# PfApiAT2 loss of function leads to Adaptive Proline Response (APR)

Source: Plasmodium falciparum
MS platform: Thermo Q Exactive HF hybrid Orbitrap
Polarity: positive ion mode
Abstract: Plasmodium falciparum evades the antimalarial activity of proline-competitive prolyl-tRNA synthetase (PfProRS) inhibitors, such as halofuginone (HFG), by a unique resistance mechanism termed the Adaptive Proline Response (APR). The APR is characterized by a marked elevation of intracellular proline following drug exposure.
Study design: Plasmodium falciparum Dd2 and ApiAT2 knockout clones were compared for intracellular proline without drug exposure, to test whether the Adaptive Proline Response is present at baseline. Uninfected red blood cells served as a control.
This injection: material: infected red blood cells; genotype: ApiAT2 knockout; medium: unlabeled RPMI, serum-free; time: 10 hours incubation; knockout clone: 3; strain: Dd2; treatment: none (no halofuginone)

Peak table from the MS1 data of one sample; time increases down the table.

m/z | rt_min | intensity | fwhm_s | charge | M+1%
200.972 | 1.81 | 4.0e5 | 4 | - | -
70.951 | 1.81 | 3.7e5 | 4 | - | -
549.488 | 1.81 | 3.6e5 | 3 | 1 | 40
475.381 | 1.81 | 3.6e5 | 6 | - | -
596.532 | 1.81 | 3.5e5 | 4 | - | -
383.366 | 1.81 | 3.4e5 | 2 | - | -
582.509 | 1.81 | 2.9e5 | 4 | 1 | 41
203.179 | 1.81 | 2.8e5 | 3 | - | -
472.363 | 1.81 | 2.7e5 | 4 | - | -
219.210 | 1.81 | 2.7e5 | 3 | - | -
189.164 | 1.81 | 2.6e5 | 3 | - | -
431.279 | 1.82 | 1.9e6 | 4 | 1 | 26
584.524 | 1.82 | 1.2e6 | 4 | 1 | 42
223.988 | 1.82 | 1.0e6 | 4 | - | -
614.562 | 1.82 | 9.1e5 | 4 | - | -
616.175 | 1.82 | 7.7e5 | 3 | 1 | 41
217.143 | 1.82 | 6.2e5 | 3 | - | -
375.216 | 1.82 | 6.1e5 | 5 | 1 | 32
319.153 | 1.82 | 5.9e5 | 4 | - | -
133.065 | 1.82 | 5.8e5 | 5 | - | -
439.341 | 1.82 | 5.8e5 | 5 | - | -
660.482 | 1.82 | 5.7e5 | 3 | 1 | 57
606.553 | 1.82 | 5.0e5 | 4 | - | -
518.442 | 1.82 | 4.5e5 | 3 | - | -
646.545 | 1.82 | 4.3e5 | 5 | - | -
179.970 | 1.82 | 3.9e5 | 2 | - | -
582.342 | 1.82 | 3.9e5 | 4 | - | -
295.226 | 1.82 | 3.5e5 | 10 | - | -
325.273 | 1.82 | 3.5e5 | 4 | - | -
397.382 | 1.82 | 3.4e5 | 3 | - | -
502.244 | 1.82 | 3.3e5 | 3 | - | -
446.347 | 1.82 | 3.1e5 | 5 | - | -
257.226 | 1.82 | 2.8e5 | 3 | - | -
661.155 | 1.82 | 2.7e5 | 3 | 3 | 119
602.522 | 1.82 | 2.7e5 | 4 | - | -
399.325 | 1.82 | 1.0e6 | 3 | 1 | 30
335.257 | 1.82 | 4.0e5 | 5 | - | -
418.222 | 1.82 | 2.7e5 | 3 | - | -
291.101 | 1.83 | 5.7e5 | 3 | - | -
455.373 | 1.83 | 5.4e5 | 4 | 1 | 36
495.366 | 1.83 | 3.4e5 | 4 | - | -
473.383 | 1.83 | 2.9e5 | 3 | - | -
417.336 | 1.83 | 2.1e6 | 2 | 1 | 35
462.202 | 1.83 | 2.1e6 | 3 | 1 | 30
620.363 | 1.83 | 1.5e6 | 3 | 1 | 28
625.318 | 1.83 | 1.2e6 | 3 | 1 | 39
632.452 | 1.83 | 7.0e5 | 3 | 1 | 51
409.331 | 1.83 | 6.9e5 | 2 | - | -
490.410 | 1.83 | 6.1e5 | 3 | 1 | 30
435.346 | 1.83 | 4.4e5 | 3 | - | -
387.325 | 1.83 | 3.9e5 | 2 | - | -
457.329 | 1.84 | 6.7e5 | 3 | 1 | 31
203.091 | 1.84 | 5.2e5 | 4 | - | -
277.128 | 1.84 | 8.8e5 | 4 | 1 | 16
606.348 | 1.84 | 6.4e5 | 2 | 1 | 38
674.643 | 1.84 | 5.2e5 | 3 | 1 | 45
411.310 | 1.84 | 4.1e5 | 5 | - | -
556.342 | 1.84 | 3.0e5 | 3 | - | -
658.467 | 1.84 | 2.7e5 | 3 | - | -
449.148 | 1.84 | 1.5e6 | 3 | 1 | 21
279.112 | 1.84 | 5.8e5 | 6 | - | -
611.303 | 1.84 | 5.6e5 | 3 | 1 | 34
522.239 | 1.84 | 4.1e5 | 3 | - | -
157.049 | 1.84 | 4.0e5 | 4 | - | -
656.633 | 1.84 | 2.9e5 | 3 | 1 | 49
446.311 | 1.84 | 2.9e5 | 6 | 1 | 42
550.269 | 1.84 | 2.9e5 | 3 | - | -
484.184 | 1.84 | 2.8e5 | 3 | - | -
592.332 | 1.84 | 2.6e5 | 3 | 1 | 50
563.265 | 1.85 | 3.6e5 | 3 | 1 | 39
423.235 | 1.85 | 3.2e5 | 4 | - | -
313.237 | 1.85 | 2.6e5 | 6 | - | -
670.610 | 1.86 | 1.2e6 | 3 | 1 | 45
329.149 | 1.86 | 7.0e5 | 3 | - | -
669.598 | 1.86 | 6.0e5 | 3 | - | -
672.628 | 1.86 | 3.3e5 | 4 | - | -
72.069 | 1.86 | 2.8e5 | 2 | - | -
98.984 | 1.87 | 7.2e5 | 3 | - | -
626.587 | 1.87 | 4.7e5 | 3 | 1 | 39
634.612 | 1.87 | 3.1e5 | 4 | 1 | 48
253.179 | 1.87 | 2.7e5 | 8 | - | -
439.230 | 1.87 | 2.6e5 | 3 | - | -
597.270 | 1.87 | 8.7e5 | 3 | 1 | 40
418.279 | 1.87 | 5.6e5 | 7 | - | -
155.047 | 1.87 | 5.3e5 | 3 | - | -
655.275 | 1.87 | 4.8e5 | 5 | 1 | 47
452.279 | 1.87 | 2.8e5 | 5 | 1 | 36
620.597 | 1.88 | 1.3e6 | 3 | 1 | 42
211.109 | 1.88 | 1.3e6 | 3 | 1 | 9
668.594 | 1.88 | 1.2e6 | 3 | - | -
602.587 | 1.88 | 1.1e6 | 3 | 1 | 48
455.225 | 1.88 | 8.3e5 | 4 | 1 | 21
644.597 | 1.88 | 6.6e5 | 3 | 1 | 53
415.232 | 1.88 | 4.7e5 | 3 | - | -
454.173 | 1.88 | 3.6e5 | 4 | - | -
508.207 | 1.88 | 1.2e6 | 4 | - | -
625.264 | 1.88 | 3.1e5 | 8 | - | -
657.255 | 1.88 | 2.9e5 | 3 | 1 | 31
174.149 | 1.88 | 2.6e5 | 3 | - | -
432.191 | 1.88 | 9.6e5 | 4 | 1 | 29
434.274 | 1.88 | 2.9e5 | 5 | - | -
496.244 | 1.89 | 4.7e5 | 3 | 1 | 27
450.269 | 1.89 | 4.5e5 | 3 | - | -
178.086 | 1.89 | 3.9e5 | 3 | - | -
618.581 | 1.89 | 3.3e5 | 3 | 1 | 48
441.209 | 1.89 | 3.0e5 | 3 | - | -
509.211 | 1.89 | 3.9e5 | 4 | - | -
611.249 | 1.90 | 2.4e6 | 7 | - | -
663.242 | 1.90 | 1.0e6 | 5 | 1 | 37
325.118 | 1.90 | 4.7e5 | 3 | - | -
195.138 | 1.90 | 3.0e5 | 14 | - | -
564.534 | 1.91 | 6.3e5 | 3 | 1 | 39
568.566 | 1.91 | 3.3e5 | 3 | 1 | 51
269.128 | 1.92 | 2.7e6 | 8 | 1 | 18
560.501 | 1.92 | 9.7e5 | 3 | 1 | 41
566.550 | 1.92 | 8.1e5 | 3 | 1 | 36
600.368 | 1.92 | 7.6e5 | 3 | 1 | 43
633.231 | 1.92 | 6.8e5 | 5 | - | -
546.524 | 1.92 | 4.5e5 | 3 | 1 | 47
274.164 | 1.92 | 3.0e5 | 5 | - | -
518.493 | 1.92 | 1.3e6 | 3 | 1 | 42
146.060 | 1.92 | 3.1e5 | 2 | - | -
255.159 | 1.92 | 3.1e5 | 8 | - | -
368.388 | 1.92 | 2.6e5 | 2 | - | -
536.504 | 1.93 | 1.4e6 | 3 | 1 | 38
556.441 | 1.93 | 3.8e5 | 2 | - | -
289.273 | 1.93 | 2.7e5 | 4 | - | -
399.250 | 1.93 | 1.3e6 | 2 | 1 | 16
540.536 | 1.93 | 8.2e5 | 3 | 1 | 39
506.493 | 1.93 | 4.8e5 | 3 | 1 | 28
524.504 | 1.93 | 4.6e5 | 3 | 1 | 32
267.112 | 1.93 | 3.5e5 | 8 | - | -
366.372 | 1.93 | 2.8e6 | 3 | 1 | 24
492.477 | 1.93 | 1.1e6 | 3 | 1 | 36
558.485 | 1.93 | 3.8e5 | 2 | 1 | 44
340.356 | 1.94 | 2.0e6 | 3 | - | -
144.982 | 1.94 | 9.4e5 | 1 | - | -
275.258 | 1.94 | 6.5e5 | 3 | 1 | 23
146.980 | 1.94 | 4.0e5 | 2 | - | -
703.706 | 1.94 | 3.5e5 | 3 | 1 | 51
510.488 | 1.94 | 9.6e5 | 3 | 1 | 32
489.234 | 1.95 | 3.3e5 | 6 | - | -
341.360 | 1.95 | 6.1e5 | 3 | - | -
256.227 | 1.95 | 3.9e5 | 5 | - | -
409.174 | 1.96 | 2.5e6 | 3 | 1 | 19
321.315 | 1.96 | 2.2e6 | 3 | 1 | 27
193.159 | 1.96 | 1.1e6 | 3 | 1 | 16
612.252 | 1.96 | 9.5e5 | 7 | - | -
245.174 | 1.96 | 9.0e5 | 3 | - | -
250.177 | 1.96 | 7.1e5 | 3 | - | -
84.584 | 1.96 | 6.8e5 | 3 | - | -
75.074 | 1.96 | 6.6e5 | 3 | - | -
175.148 | 1.96 | 6.1e5 | 3 | 1 | 22
163.148 | 1.96 | 6.1e5 | 3 | 1 | 16
181.158 | 1.96 | 5.9e5 | 3 | - | -
254.211 | 1.96 | 5.1e5 | 5 | - | -
266.172 | 1.96 | 4.4e5 | 2 | - | -
272.222 | 1.96 | 4.3e5 | 5 | - | -
114.092 | 1.96 | 3.7e5 | 54 | - | -
370.295 | 1.96 | 3.6e5 | 3 | - | -
501.261 | 1.96 | 3.3e5 | 2 | - | -
237.185 | 1.96 | 3.1e5 | 10 | - | -
136.021 | 1.96 | 2.9e5 | 4 | - | -
75.185 | 1.96 | 2.9e5 | 2 | - | -
512.504 | 1.96 | 2.7e5 | 3 | 1 | 37
208.169 | 1.96 | 2.1e6 | 3 | 1 | 15
408.308 | 1.96 | 2.0e6 | 3 | 1 | 24
209.153 | 1.96 | 2.0e6 | 3 | - | -
211.169 | 1.96 | 1.2e6 | 3 | - | -
173.132 | 1.96 | 8.9e5 | 3 | - | -
724.526 | 1.96 | 4.9e5 | 2 | 1 | 41
221.175 | 1.96 | 4.8e5 | 3 | - | -
236.162 | 1.96 | 3.3e5 | 2 | - | -
497.309 | 1.96 | 2.8e5 | 6 | - | -
191.143 | 1.97 | 1.2e6 | 4 | 1 | 13
299.139 | 1.97 | 7.1e5 | 6 | 1 | 25
227.164 | 1.97 | 4.8e5 | 4 | - | -
673.659 | 1.97 | 4.3e5 | 3 | - | -
509.279 | 1.97 | 2.9e5 | 6 | - | -
324.325 | 1.97 | 2.8e5 | 3 | - | -
120.056 | 1.97 | 5.6e5 | 2 | - | -
210.157 | 1.97 | 2.8e5 | 3 | - | -
478.197 | 1.98 | 1.1e6 | 4 | 1 | 31
356.279 | 1.98 | 3.4e5 | 3 | - | -
432.250 | 1.98 | 3.3e5 | 3 | - | -
312.325 | 1.98 | 1.2e6 | 3 | 1 | 22
647.644 | 1.98 | 5.9e5 | 3 | 1 | 40
247.226 | 1.98 | 5.7e5 | 2 | - | -
290.159 | 1.98 | 3.4e5 | 4 | - | -
170.154 | 1.98 | 2.8e5 | 5 | - | -
387.180 | 1.98 | 2.7e5 | 3 | - | -
542.249 | 1.99 | 9.7e5 | 3 | 1 | 28
367.335 | 1.99 | 7.1e5 | 4 | 1 | 27
431.384 | 1.99 | 4.8e5 | 4 | - | -
319.298 | 1.99 | 3.2e5 | 8 | - | -
500.179 | 1.99 | 3.0e5 | 2 | - | -
649.349 | 2.00 | 3.1e5 | 3 | - | -
282.279 | 2.01 | 1.1e6 | 3 | 1 | 20
192.138 | 2.01 | 9.8e5 | 3 | 1 | 19
376.318 | 2.01 | 9.3e5 | 3 | - | -
